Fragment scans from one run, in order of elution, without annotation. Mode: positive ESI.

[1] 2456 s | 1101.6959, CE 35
peak_mz	665.202	647.254	1083.600	1043.413	485.189	607.271	486.228	339.129	504.123	391.204
Rel. Int.	999	268	208	161	129	96	92	57	55	53

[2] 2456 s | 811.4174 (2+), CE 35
peak_mz	736.581	680.038	737.407	1165.410	666.539	1164.475	723.099	680.913	788.534	1222.552
Rel. Int.	999	709	252	204	178	161	158	151	120	114

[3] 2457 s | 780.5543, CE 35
peak_mz	697.405	502.297	500.254	518.315	520.601	492.289	653.444	498.328	636.259	671.392
Rel. Int.	999	863	552	270	94	73	71	69	65	64

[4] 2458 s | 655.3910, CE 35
peak_mz	590.520	637.104	540.577	462.134	399.161	565.045	333.050	636.391
Rel. Int.	999	849	738	737	671	516	515	367

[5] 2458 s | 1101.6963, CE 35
peak_mz	665.180	647.236	1083.525	1043.218	485.214	486.231	607.311	339.117	504.285	632.400
Rel. Int.	999	261	231	128	125	89	78	62	54	48

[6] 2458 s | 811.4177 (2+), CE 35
peak_mz	680.049	736.965	736.339	666.051	1164.509	722.644	788.052	1165.507	1221.433	680.849
Rel. Int.	999	842	779	311	273	266	205	197	134	121

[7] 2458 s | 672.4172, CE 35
peak_mz	331.083	586.284	492.054	492.723	313.776	648.079	307.307	568.364	597.631	313.163
Rel. Int.	999	726	698	634	469	328	285	270	257	246

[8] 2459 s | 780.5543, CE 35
peak_mz	697.390	502.372	518.307	500.439	749.363	520.289	763.493	762.432	680.348	608.311
Rel. Int.	999	900	424	403	347	277	259	205	201	184

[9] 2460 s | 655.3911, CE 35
peak_mz	636.067	540.155	589.869	596.472	607.517	621.634	625.117	608.590	577.222	557.941
Rel. Int.	999	643	393	321	312	300	260	176	169	147

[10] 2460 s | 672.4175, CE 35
peak_mz	331.270	313.239	653.494	636.910	658.527	416.211	301.189	270.060	559.270	513.215
Rel. Int.	999	953	885	819	741	639	566	464	435	435

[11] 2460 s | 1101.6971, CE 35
peak_mz	665.213	647.219	1083.546	485.204	1043.286	607.277	486.273	339.190	891.499	504.201
Rel. Int.	999	246	239	148	141	128	88	86	56	54

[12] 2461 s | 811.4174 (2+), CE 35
peak_mz	736.931	680.035	736.244	1164.472	666.478	722.593	680.883	665.775	1165.495	788.128
Rel. Int.	999	898	619	253	241	239	231	213	199	190

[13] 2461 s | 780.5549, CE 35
peak_mz	697.162	500.196	502.365	680.344	518.279	349.984	549.392	698.473	681.790	762.236
Rel. Int.	999	699	537	443	223	208	204	181	172	163

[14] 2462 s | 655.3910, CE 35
peak_mz	636.738	623.082	637.791	347.258	443.329	607.426	552.814	576.311	335.276	430.429
Rel. Int.	999	891	737	410	313	267	232	203	179	146

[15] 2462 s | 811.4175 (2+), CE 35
peak_mz	736.930	736.257	680.476	679.816	666.109	1164.471	1165.474	788.043	722.611	1222.457
Rel. Int.	999	735	635	497	373	257	228	202	178	137

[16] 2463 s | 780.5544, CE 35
peak_mz	697.147	500.281	502.561	518.336	763.077	697.924	663.604	438.506	680.401	597.296
Rel. Int.	999	960	881	593	434	393	388	340	278	196

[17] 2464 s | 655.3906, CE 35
peak_mz	607.257	253.005	518.836	486.202	641.993	196.094	637.336	470.480	464.431	501.144
Rel. Int.	999	791	625	624	608	543	539	538	422	364

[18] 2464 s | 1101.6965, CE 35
peak_mz	665.218	647.240	1083.543	1043.346	485.281	607.204	486.181	892.434	339.140	891.420
Rel. Int.	999	250	246	184	125	117	66	60	57	50

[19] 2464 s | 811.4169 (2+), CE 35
peak_mz	736.590	680.034	1164.455	737.428	665.832	1165.512	722.613	666.567	680.889	788.054
Rel. Int.	999	706	196	170	169	167	165	146	144	143

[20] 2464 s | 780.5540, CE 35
peak_mz	697.293	502.274	500.295	520.256	452.222	597.414	380.065	443.257	585.677	469.437
Rel. Int.	999	422	394	296	176	154	135	134	121	121

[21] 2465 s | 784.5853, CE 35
peak_mz	643.297	500.515	642.396	741.467	359.117	506.553	524.444	615.328	601.065	448.303
Rel. Int.	999	421	389	376	234	209	202	131	97	86

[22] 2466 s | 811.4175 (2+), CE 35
peak_mz	736.587	680.432	679.733	666.109	1164.493	737.455	1165.473	788.016	722.995	1065.342
Rel. Int.	999	444	260	242	168	165	153	143	92	86

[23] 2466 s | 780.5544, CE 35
peak_mz	500.372	697.380	518.260	502.178	520.323	722.181	380.113	369.400	763.096	310.350
Rel. Int.	999	321	311	299	275	139	99	84	81	79

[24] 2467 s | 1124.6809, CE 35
peak_mz	1066.538	1065.466	1106.599	1105.562	995.517	1038.541	1067.554	994.547
Rel. Int.	999	428	289	87	77	59	57	47

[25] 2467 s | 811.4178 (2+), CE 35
peak_mz	736.569	680.465	679.781	737.401	666.057	1165.465	1164.390	788.097	723.018	722.353
Rel. Int.	999	586	318	275	271	196	195	173	157	125

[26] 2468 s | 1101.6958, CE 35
peak_mz	665.296	647.179	1083.720	1043.408	485.290	607.286	486.178	339.213	891.458	504.180
Rel. Int.	999	308	215	213	138	125	81	67	62	53

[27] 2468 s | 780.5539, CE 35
peak_mz	697.292	520.238	500.059	688.278	502.398	518.172	641.060	639.587	723.840	317.381
Rel. Int.	999	796	559	491	358	290	269	253	252	236

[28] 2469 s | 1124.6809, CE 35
peak_mz	1065.569	1066.562	1105.611	1106.589	994.562	995.546	1038.587	1037.548	863.359	864.448
Rel. Int.	999	935	248	241	82	74	58	54	49	40

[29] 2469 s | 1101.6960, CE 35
peak_mz	665.237	647.288	1083.555	1043.404	485.266	607.254	339.192	892.239	486.255	504.229
Rel. Int.	999	267	248	211	152	124	63	60	55	51

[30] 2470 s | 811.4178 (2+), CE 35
peak_mz	736.574	680.477	679.726	666.031	1164.421	788.090	722.609	737.428	1165.431	1221.532
Rel. Int.	999	430	311	214	193	179	170	167	133	105

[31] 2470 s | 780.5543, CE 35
peak_mz	502.247	518.550	500.551	278.179	697.481	726.816	762.359	698.600	469.508	680.179
Rel. Int.	999	414	388	265	242	212	208	198	168	161

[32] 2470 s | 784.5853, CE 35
peak_mz	643.464	500.248	524.151	604.519	506.319	622.082	447.169	553.640	766.395	735.415
Rel. Int.	999	568	550	532	515	382	287	280	212	189

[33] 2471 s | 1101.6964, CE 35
peak_mz	665.154	647.270	1083.495	1043.257	485.269	607.279	486.140	339.101	892.416	504.219
Rel. Int.	999	341	249	174	167	103	100	75	57	53

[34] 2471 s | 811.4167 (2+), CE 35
peak_mz	736.623	680.064	722.653	737.438	1165.498	1164.465	666.525	788.118	665.855	680.979
Rel. Int.	999	743	212	186	184	180	176	146	125	114

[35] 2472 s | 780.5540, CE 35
peak_mz	697.311	502.389	520.364	500.164	518.380	358.795	553.394	763.546	720.505	583.287
Rel. Int.	999	978	326	303	205	176	144	138	131	115

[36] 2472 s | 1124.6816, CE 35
peak_mz	1066.563	1065.540	1106.518	1105.583	995.492	994.537	1038.508	1067.542
Rel. Int.	999	562	260	120	76	57	57	47

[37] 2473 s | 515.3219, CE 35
peak_mz	497.191	353.431	347.274	419.149	469.241	472.321	327.235	405.079	444.437	207.943
Rel. Int.	999	339	269	242	225	197	188	181	179	170

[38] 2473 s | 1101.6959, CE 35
peak_mz	665.201	1083.538	647.189	485.272	1043.272	607.311	486.271	339.122	504.209	891.437
Rel. Int.	999	265	245	162	154	127	91	62	54	53

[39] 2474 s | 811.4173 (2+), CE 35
peak_mz	736.590	680.040	1164.449	737.466	1165.500	666.558	788.112	681.076	665.773	723.045
Rel. Int.	999	789	198	198	168	162	156	148	132	126

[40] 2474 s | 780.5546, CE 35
peak_mz	502.310	500.563	697.499	520.504	610.406	698.538	240.114	444.515	663.282	596.538
Rel. Int.	999	922	915	598	477	448	299	268	237	223

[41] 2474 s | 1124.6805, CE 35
peak_mz	1066.576	1065.654	1106.631	1105.733	995.541	1067.592	1038.582
Rel. Int.	999	452	248	125	78	51	51

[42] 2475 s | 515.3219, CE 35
peak_mz	497.284	485.518	480.080	323.927	479.199	387.180	343.260	461.470	424.328	353.366
Rel. Int.	999	375	188	183	156	150	103	96	86	84

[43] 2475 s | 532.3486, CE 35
peak_mz	353.285	514.321	447.283	335.298	505.099	496.447	501.070	461.150	243.193	401.238
Rel. Int.	999	775	749	552	360	246	228	215	210	192

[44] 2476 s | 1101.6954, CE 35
peak_mz	665.272	647.251	1083.532	1043.294	485.242	607.336	486.250	391.200	891.514	970.492
Rel. Int.	999	249	232	179	155	116	107	72	56	44

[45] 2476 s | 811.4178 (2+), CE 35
peak_mz	736.553	680.046	666.094	1164.477	1165.440	737.458	722.589	681.061	1221.534	788.570
Rel. Int.	999	676	201	199	151	151	137	130	118	102

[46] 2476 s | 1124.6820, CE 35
peak_mz	1066.562	1065.587	1106.564	1105.648	995.503	1038.553	1067.562
Rel. Int.	999	427	238	100	100	65	54

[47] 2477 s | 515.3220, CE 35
peak_mz	375.700	457.287	505.799	498.275	499.953	419.167	496.975	335.407	424.265	284.224
Rel. Int.	999	666	547	531	477	271	261	239	235	218

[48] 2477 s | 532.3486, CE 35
peak_mz	505.024	447.298	514.967	353.303	419.102	460.732	398.319	458.967	271.340	387.358
Rel. Int.	999	452	332	224	143	130	100	91	90	76

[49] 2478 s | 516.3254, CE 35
peak_mz	485.417	498.197	489.300	460.284	231.995	223.783
Rel. Int.	999	503	260	259	227	163

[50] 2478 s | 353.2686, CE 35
peak_mz	261.237	243.218	335.265	279.277	163.208	263.281	173.197	177.208
Rel. Int.	999	366	222	93	64	62	52	43

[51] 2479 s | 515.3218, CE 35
peak_mz	497.470	353.169	437.134	286.118	443.151	498.228	149.134	225.026	487.426	341.172
Rel. Int.	999	464	282	265	247	219	193	192	178	174

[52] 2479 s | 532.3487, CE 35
peak_mz	419.203	447.220	473.559	505.347	515.152	261.310	504.461	496.891	418.137	446.220
Rel. Int.	999	622	555	490	423	327	310	277	180	180

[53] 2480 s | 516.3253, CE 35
peak_mz	417.660	455.479	438.380	498.524	296.164	239.214	399.376	279.252	335.222	456.373
Rel. Int.	999	919	809	762	619	572	500	406	302	263

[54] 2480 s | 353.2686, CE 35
peak_mz	261.217	243.226	335.225	279.255	163.180	263.281	187.228	177.182
Rel. Int.	999	355	222	97	56	56	42	40

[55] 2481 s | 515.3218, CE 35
peak_mz	497.162	353.140	398.189	443.398	319.287
Rel. Int.	999	607	319	304	161

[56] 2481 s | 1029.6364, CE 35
peak_mz	593.362
Rel. Int.	999

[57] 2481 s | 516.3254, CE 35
peak_mz	365.131	480.271	485.867	340.378	473.872
Rel. Int.	999	854	552	385	340

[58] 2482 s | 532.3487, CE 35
peak_mz	447.215	353.265	505.353	229.219	504.315	445.340	496.327	487.018	261.103	514.295
Rel. Int.	999	835	813	565	426	390	320	320	316	263

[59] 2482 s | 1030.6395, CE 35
peak_mz	873.152
Rel. Int.	999

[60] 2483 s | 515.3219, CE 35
peak_mz	469.821	497.406	257.278	394.972	426.881	339.317	479.437	441.676	267.251
Rel. Int.	999	606	241	204	178	158	148	127	116

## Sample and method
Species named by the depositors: Spinacia oleracea
Mass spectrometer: LTQ-FT (Thermo Fisher Scientific)
Sample: organism: Spinacia oleracea; cultivar: Wasesaradaakari; tissue: leaf
